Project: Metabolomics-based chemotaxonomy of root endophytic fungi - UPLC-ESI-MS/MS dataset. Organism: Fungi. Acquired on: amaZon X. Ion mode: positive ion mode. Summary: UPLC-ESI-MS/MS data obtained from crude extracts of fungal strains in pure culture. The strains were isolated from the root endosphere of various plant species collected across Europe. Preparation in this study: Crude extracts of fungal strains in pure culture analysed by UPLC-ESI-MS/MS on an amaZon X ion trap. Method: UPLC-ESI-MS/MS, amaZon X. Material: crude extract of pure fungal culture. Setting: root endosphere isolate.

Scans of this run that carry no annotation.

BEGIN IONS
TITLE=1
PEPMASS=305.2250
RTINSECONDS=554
127.121 525
128.112 43
135.092 32
149.149 32
159.133 21
176.900 26
177.129 117
203.063 79
205.079 528
206.099 130
221.036 86
223.057 304
224.061 39
235.059 999
236.040 112
245.080 23
273.146 218
274.133 40
277.062 34
287.161 34
END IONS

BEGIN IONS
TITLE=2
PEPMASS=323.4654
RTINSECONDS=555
127.114 42
205.057 21
235.109 310
236.052 24
273.109 24
304.368 70
305.048 999
305.678 28
306.065 177
END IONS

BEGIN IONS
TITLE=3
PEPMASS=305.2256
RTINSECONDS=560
109.099 64
127.085 932
128.105 30
135.016 32
149.136 55
159.087 29
161.125 35
177.093 136
187.114 33
203.092 110
205.048 664
206.046 90
221.037 65
223.019 429
224.038 42
235.072 999
236.068 52
245.118 78
273.118 285
277.146 34
278.222 23
287.076 69
END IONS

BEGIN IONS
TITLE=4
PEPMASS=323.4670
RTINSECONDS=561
127.090 35
205.096 27
235.071 311
236.081 37
305.098 999
306.048 158
END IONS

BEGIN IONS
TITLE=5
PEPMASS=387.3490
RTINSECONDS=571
279.109 53
297.077 47
327.188 37
341.174 218
342.163 77
343.191 80
344.220 23
351.200 82
359.224 43
369.179 999
370.185 227
END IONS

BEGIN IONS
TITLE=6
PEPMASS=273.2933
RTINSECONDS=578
139.090 32
175.059 29
177.114 329
181.093 26
189.103 76
203.057 999
204.093 117
213.137 36
217.080 29
219.092 53
221.074 305
222.027 38
227.053 65
231.111 358
232.154 52
245.138 105
255.089 154
END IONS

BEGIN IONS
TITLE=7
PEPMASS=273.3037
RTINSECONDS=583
107.086 47
135.159 34
139.023 24
153.087 34
175.014 45
177.078 238
185.051 27
189.103 55
203.045 999
204.033 115
219.117 34
221.045 212
222.015 36
231.134 349
232.058 65
245.077 72
255.094 105
END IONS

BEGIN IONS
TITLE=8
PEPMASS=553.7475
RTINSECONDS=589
269.163 24
273.091 23
313.163 47
317.185 38
343.194 80
344.223 30
367.206 28
393.170 45
425.165 23
461.152 25
462.226 21
479.236 110
491.285 37
505.242 20
507.326 21
508.230 26
509.283 29
511.188 412
512.176 50
517.246 353
518.180 86
519.177 37
523.181 64
534.304 65
535.237 999
535.836 22
536.287 384
537.203 287
538.163 21
END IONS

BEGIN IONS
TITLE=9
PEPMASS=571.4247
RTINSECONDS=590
177.037 25
233.089 42
247.176 145
263.111 43
273.066 26
291.236 29
301.178 26
327.344 30
383.233 62
384.182 55
385.230 42
403.153 26
411.293 36
429.108 80
439.179 56
457.188 37
473.160 24
477.257 69
478.160 24
491.279 33
495.278 24
507.264 34
509.209 25
517.276 203
518.149 51
527.267 57
534.147 50
535.219 767
536.221 353
537.237 54
552.262 209
553.213 999
553.784 97
554.208 397
555.183 26
562.036 26
END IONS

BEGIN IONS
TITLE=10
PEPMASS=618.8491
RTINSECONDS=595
273.149 39
313.102 192
314.109 53
327.182 43
329.154 194
349.179 314
363.140 531
364.123 94
365.180 125
381.170 37
387.184 50
479.239 40
506.172 45
513.313 77
519.161 46
523.217 56
529.248 74
531.301 213
532.214 56
539.259 42
556.285 36
557.242 511
558.273 138
563.234 46
573.236 433
574.213 117
575.229 580
576.216 179
581.180 46
583.163 114
584.148 48
598.579 42
599.160 525
600.140 231
601.153 999
602.155 291
END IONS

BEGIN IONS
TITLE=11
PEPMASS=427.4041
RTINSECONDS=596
230.979 29
269.183 21
312.119 39
313.067 25
318.986 23
349.178 27
365.184 172
367.261 40
383.170 999
384.173 167
385.243 116
408.236 35
409.153 355
410.147 104
411.205 32
END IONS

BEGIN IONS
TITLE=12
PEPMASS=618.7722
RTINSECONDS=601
269.164 45
311.058 37
313.115 166
314.140 33
327.130 105
329.134 144
347.221 47
349.177 192
350.173 50
363.144 234
364.168 39
365.149 137
366.241 48
383.122 32
513.284 59
519.231 48
523.207 98
529.214 63
531.339 105
532.340 29
539.203 36
555.192 150
556.254 51
557.225 320
558.281 118
573.218 372
574.243 86
575.212 369
576.212 159
581.167 50
582.176 37
583.221 106
599.192 999
600.175 403
601.143 646
602.182 252
END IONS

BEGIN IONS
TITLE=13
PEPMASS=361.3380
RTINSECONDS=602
109.140 40
121.121 33
123.154 32
135.002 28
137.087 39
151.130 91
165.140 56
167.125 51
175.074 24
177.086 287
178.993 30
182.991 28
193.147 262
194.177 36
207.097 32
209.157 24
211.124 68
233.085 36
241.151 27
246.210 29
247.168 80
273.169 39
275.203 27
283.183 66
293.199 48
297.240 64
301.180 140
302.173 24
307.129 90
315.201 116
325.155 306
326.216 43
333.173 27
342.182 29
343.182 999
344.195 203
END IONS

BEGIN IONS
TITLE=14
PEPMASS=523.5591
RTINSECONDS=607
215.055 22
269.157 84
313.108 154
314.161 37
329.136 23
461.268 49
462.219 25
479.208 999
480.177 305
481.185 73
505.113 366
506.154 98
507.184 29
END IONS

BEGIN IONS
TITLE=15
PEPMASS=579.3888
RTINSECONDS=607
271.147 34
273.140 94
289.148 31
291.113 82
292.327 21
325.142 23
367.223 26
499.262 25
515.176 29
517.164 31
525.212 33
526.211 32
533.198 76
534.224 52
535.193 31
543.160 403
543.851 22
544.212 151
545.143 23
550.320 36
560.214 43
560.686 44
561.180 999
561.843 77
562.174 242
563.187 50
END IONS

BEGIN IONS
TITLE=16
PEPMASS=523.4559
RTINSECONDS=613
215.044 36
233.083 32
269.120 68
295.107 23
313.152 109
329.141 22
357.130 21
373.109 22
461.204 61
462.210 29
479.204 999
480.181 324
481.206 97
487.234 50
489.158 27
504.193 54
505.160 520
506.191 165
507.186 107
END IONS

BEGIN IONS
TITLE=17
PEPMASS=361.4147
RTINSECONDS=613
135.113 41
147.182 43
149.066 32
151.170 158
161.066 24
165.148 79
167.123 43
175.167 28
177.063 254
183.176 59
191.155 22
193.118 196
194.056 24
207.135 49
209.087 48
211.152 140
221.175 22
247.141 69
259.138 28
275.106 36
283.228 83
287.224 23
293.169 48
297.119 68
298.176 24
301.216 150
302.206 58
307.128 42
315.214 176
324.362 33
325.184 235
326.196 96
333.398 52
342.245 53
343.200 999
344.188 229
END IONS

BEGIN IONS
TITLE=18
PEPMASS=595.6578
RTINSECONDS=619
245.132 66
269.132 47
273.121 115
287.161 55
289.111 72
291.110 85
303.090 66
305.087 87
307.133 183
315.164 306
341.160 138
343.222 108
359.302 49
427.237 70
479.268 74
515.226 118
517.275 157
531.279 54
532.201 48
533.200 200
535.205 110
541.241 54
543.226 223
549.222 337
550.246 328
551.200 427
559.174 323
560.153 190
560.862 103
561.208 801
576.197 135
577.143 999
577.712 51
578.102 354
578.385 63
579.163 779
END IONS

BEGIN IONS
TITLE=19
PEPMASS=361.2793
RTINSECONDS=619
109.103 147
123.160 116
147.061 52
149.105 157
151.079 190
177.045 222
193.076 204
199.141 44
207.156 86
211.052 86
213.084 60
228.996 50
235.115 55
240.835 45
247.156 100
255.131 161
269.188 74
275.177 141
279.107 95
283.107 56
293.266 73
297.312 46
299.176 44
300.226 232
301.234 84
302.119 55
307.178 53
315.216 66
324.390 128
325.231 320
338.990 42
341.222 46
342.190 216
343.174 999
344.265 103
351.055 42
END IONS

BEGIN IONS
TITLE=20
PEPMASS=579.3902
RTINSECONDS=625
271.116 80
273.185 46
289.085 95
291.001 24
292.085 21
327.192 31
328.145 23
391.028 25
517.214 39
518.218 27
525.263 37
526.270 54
533.206 53
534.160 21
535.234 47
542.189 39
543.170 555
544.201 257
559.259 41
560.208 87
561.205 999
561.759 80
562.155 300
END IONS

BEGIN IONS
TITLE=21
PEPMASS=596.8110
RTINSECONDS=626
233.094 132
273.161 201
289.134 67
291.120 226
291.988 79
305.095 56
307.106 365
307.837 50
315.139 52
341.133 103
343.196 151
369.268 53
483.170 48
505.123 55
515.306 50
517.153 55
533.216 164
535.189 219
541.260 60
543.175 156
544.180 54
549.239 118
550.226 91
551.195 405
552.199 152
558.896 146
559.213 458
560.218 271
561.197 723
562.199 262
577.179 999
577.670 92
578.194 506
579.125 909
579.784 135
580.164 206
END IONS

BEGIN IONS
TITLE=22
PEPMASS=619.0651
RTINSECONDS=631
269.119 79
313.143 241
314.084 39
329.140 300
349.180 471
350.080 92
363.129 272
364.143 57
365.163 312
367.236 56
381.205 40
479.230 39
505.150 42
523.157 404
524.164 78
525.198 49
529.160 50
531.223 131
532.223 61
555.179 83
557.254 406
558.275 143
559.297 66
573.195 281
574.216 55
575.180 539
576.167 156
577.206 62
581.127 41
583.182 181
584.160 60
599.194 252
600.146 86
601.176 999
602.155 413
603.155 148
END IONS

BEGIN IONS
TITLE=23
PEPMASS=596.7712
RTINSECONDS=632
177.127 44
203.004 41
233.116 57
273.129 198
291.124 104
305.158 42
307.112 367
307.782 68
343.161 184
451.079 39
483.221 41
487.284 39
505.210 43
515.214 33
517.232 80
533.223 198
534.181 35
535.261 80
541.214 50
543.271 116
544.147 55
551.231 312
552.213 96
559.160 296
560.151 163
561.199 999
561.808 35
562.225 201
577.180 423
577.818 54
578.206 137
578.764 59
579.164 825
580.029 48
580.202 109
595.251 45
END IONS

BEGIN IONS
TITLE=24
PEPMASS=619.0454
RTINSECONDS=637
268.069 62
269.114 109
313.107 378
327.112 64
329.111 251
349.152 385
350.147 54
365.143 719
366.232 154
367.196 83
381.210 100
383.118 48
461.244 67
487.213 47
523.117 395
524.176 80
529.252 83
530.216 47
531.193 84
555.185 109
557.218 378
558.177 235
559.211 93
573.224 259
574.310 67
575.230 999
576.268 295
577.223 84
581.110 164
583.212 140
585.245 49
599.158 691
600.184 169
601.142 930
602.157 355
603.142 101
END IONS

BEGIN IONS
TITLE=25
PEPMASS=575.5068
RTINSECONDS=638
273.111 51
285.058 50
311.064 55
313.077 56
337.188 56
339.123 90
343.196 138
344.094 44
355.222 121
356.184 44
361.196 134
362.182 45
381.126 41
391.214 103
407.206 48
423.194 86
425.175 67
479.251 63
487.187 173
503.229 117
513.248 88
515.204 115
529.130 43
530.191 59
531.216 908
532.235 321
533.257 123
539.193 66
540.147 60
541.199 150
547.240 84
548.114 67
556.286 161
557.166 999
558.204 421
559.178 526
END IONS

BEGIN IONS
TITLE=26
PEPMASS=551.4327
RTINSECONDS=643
215.080 34
261.102 26
273.107 25
287.059 28
315.117 32
367.151 28
369.172 29
381.190 22
387.227 26
393.186 24
425.195 97
427.177 23
462.231 59
465.169 75
488.159 33
489.259 28
491.299 37
505.280 22
506.263 127
507.266 55
515.229 197
516.164 58
517.264 26
532.202 44
533.208 999
534.193 364
535.278 106
END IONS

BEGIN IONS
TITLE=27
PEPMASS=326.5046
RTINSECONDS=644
123.115 35
149.132 72
156.178 38
184.188 49
186.231 999
187.127 158
191.080 30
193.007 103
232.884 56
243.234 36
245.257 43
251.268 61
253.101 45
255.866 40
267.181 35
271.168 46
283.018 59
285.012 125
291.053 63
296.747 29
304.054 47
306.932 97
309.175 42
315.240 33
320.272 65
END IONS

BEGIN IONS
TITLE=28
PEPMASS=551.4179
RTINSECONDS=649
245.086 40
273.217 33
291.079 24
315.069 29
317.142 37
337.102 27
339.249 29
341.127 33
343.247 30
357.216 22
365.218 23
369.206 41
387.127 23
411.185 38
425.142 76
439.277 28
487.270 20
489.241 86
491.249 37
497.205 23
505.084 24
506.149 57
507.243 60
514.224 36
515.253 376
516.212 141
517.182 102
532.217 85
533.205 999
534.186 343
534.759 24
535.176 200
END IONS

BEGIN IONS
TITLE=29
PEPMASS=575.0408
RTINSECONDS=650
259.072 64
283.143 76
285.010 61
311.225 66
313.132 219
337.137 73
339.110 130
340.212 59
343.193 46
355.183 82
361.218 45
379.159 53
387.120 57
405.162 42
407.081 40
423.151 72
425.247 41
467.112 43
479.156 213
480.152 60
487.214 215
488.204 70
503.278 79
513.261 192
514.274 52
529.267 338
530.264 122
531.231 999
532.207 310
533.167 81
547.098 43
555.235 332
556.263 141
557.174 864
558.195 261
559.237 69
END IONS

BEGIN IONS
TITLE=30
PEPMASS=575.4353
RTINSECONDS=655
269.076 32
295.125 30
311.213 30
313.113 73
321.129 97
337.168 99
338.149 31
381.144 24
445.168 23
459.234 44
469.277 32
470.239 21
485.208 31
487.234 481
488.269 201
489.255 38
495.267 24
503.366 22
513.201 248
514.222 75
529.209 24
530.210 38
531.223 999
532.215 244
533.173 93
539.251 78
556.197 29
557.204 428
558.224 182
559.177 104
END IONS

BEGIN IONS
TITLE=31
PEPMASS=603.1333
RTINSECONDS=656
286.111 27
291.239 31
313.119 200
339.186 73
365.144 40
367.177 541
368.174 103
383.272 79
384.149 52
407.141 44
409.065 34
451.166 83
477.123 29
495.068 54
496.108 27
515.263 319
516.293 96
521.163 38
531.245 78
539.289 32
541.218 104
542.204 73
557.231 59
558.236 63
559.233 999
560.222 361
561.217 123
569.198 32
575.197 112
576.208 42
583.201 147
584.233 114
585.201 727
586.260 259
587.175 55
594.068 43
END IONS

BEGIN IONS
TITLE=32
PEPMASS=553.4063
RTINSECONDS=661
203.083 76
245.105 105
263.128 273
263.752 56
273.134 45
291.066 29
491.228 31
507.199 160
508.189 93
509.238 37
517.220 211
517.821 22
518.220 137
534.313 53
535.162 999
536.179 238
536.572 22
END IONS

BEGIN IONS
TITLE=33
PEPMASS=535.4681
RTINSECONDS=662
273.103 37
299.089 35
341.138 70
445.130 21
447.261 94
448.231 25
471.260 63
472.332 24
473.234 97
474.295 35
489.208 161
490.198 43
491.245 39
499.214 151
500.202 70
507.187 195
508.197 62
517.203 999
518.173 360
519.187 49
END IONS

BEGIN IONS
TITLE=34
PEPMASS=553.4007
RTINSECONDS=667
203.119 59
221.056 33
245.060 68
263.117 198
264.125 37
273.116 49
291.062 21
299.123 43
398.140 21
507.260 66
508.217 22
509.178 23
517.158 290
518.200 211
534.283 98
535.161 999
536.174 286
537.080 27
END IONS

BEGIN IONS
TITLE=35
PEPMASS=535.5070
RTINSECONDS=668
245.079 45
273.171 26
297.121 26
299.123 60
315.193 32
341.190 79
410.015 22
448.201 28
471.301 37
473.233 88
474.201 30
489.210 142
490.259 24
491.208 91
499.199 129
500.199 48
507.175 173
508.211 46
508.504 21
516.252 64
516.732 56
517.201 999
518.181 378
519.224 63
END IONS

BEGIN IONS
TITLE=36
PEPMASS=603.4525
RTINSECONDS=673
269.070 21
313.148 147
314.212 36
339.173 57
365.184 35
367.157 122
368.227 25
383.185 263
384.233 93
451.186 48
452.237 38
495.125 112
515.238 284
516.227 121
531.286 95
532.300 26
541.234 194
542.276 84
557.215 36
558.224 54
559.224 999
560.236 428
561.234 104
567.237 20
575.224 187
576.254 50
577.176 28
585.189 854
586.152 195
587.213 53
END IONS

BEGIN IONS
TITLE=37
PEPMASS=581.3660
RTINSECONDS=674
203.076 37
273.109 138
274.136 36
291.121 58
292.116 38
327.217 114
328.336 29
335.120 35
343.210 137
344.221 39
345.155 310
346.179 62
367.189 28
369.151 57
370.262 32
387.217 34
411.167 66
455.091 94
473.087 51
491.169 37
517.218 229
518.080 55
518.274 29
519.261 52
527.223 33
535.234 181
536.265 78
537.184 47
544.222 59
545.197 308
546.185 164
553.233 45
561.302 41
562.191 77
563.168 999
564.162 171
END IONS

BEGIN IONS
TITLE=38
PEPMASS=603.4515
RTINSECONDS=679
269.155 29
313.106 215
339.167 109
365.178 52
367.221 172
368.219 46
383.195 189
384.169 90
407.196 44
409.286 32
433.145 21
451.171 107
452.102 26
495.140 132
513.224 22
515.296 249
516.289 69
531.232 62
532.269 40
541.271 141
542.247 52
557.264 25
558.383 25
559.242 946
560.220 316
561.252 54
566.266 26
575.204 175
576.231 68
584.332 55
585.199 999
586.202 318
587.169 72
END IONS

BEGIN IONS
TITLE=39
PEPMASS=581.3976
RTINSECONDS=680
203.041 136
245.094 118
273.141 230
291.127 83
299.160 49
327.244 191
343.258 148
344.244 107
345.183 264
346.163 115
369.160 72
454.142 42
455.201 154
473.131 46
491.227 45
501.297 45
517.205 240
518.235 118
519.273 53
534.121 56
535.183 262
536.300 67
537.154 56
543.179 62
545.207 426
546.224 150
550.066 57
559.167 127
559.693 50
560.152 48
560.664 51
561.237 93
561.934 75
562.184 237
563.179 999
564.215 302
END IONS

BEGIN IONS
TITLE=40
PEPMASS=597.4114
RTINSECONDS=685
273.108 54
291.170 67
307.152 170
308.116 55
343.244 29
345.181 129
386.213 20
450.112 23
501.264 24
517.211 46
535.228 64
536.192 31
545.224 57
546.189 21
553.196 29
561.177 103
561.336 27
562.169 56
563.227 192
564.190 57
578.114 30
578.965 65
579.217 199
580.184 120
581.155 999
581.791 32
582.157 128
END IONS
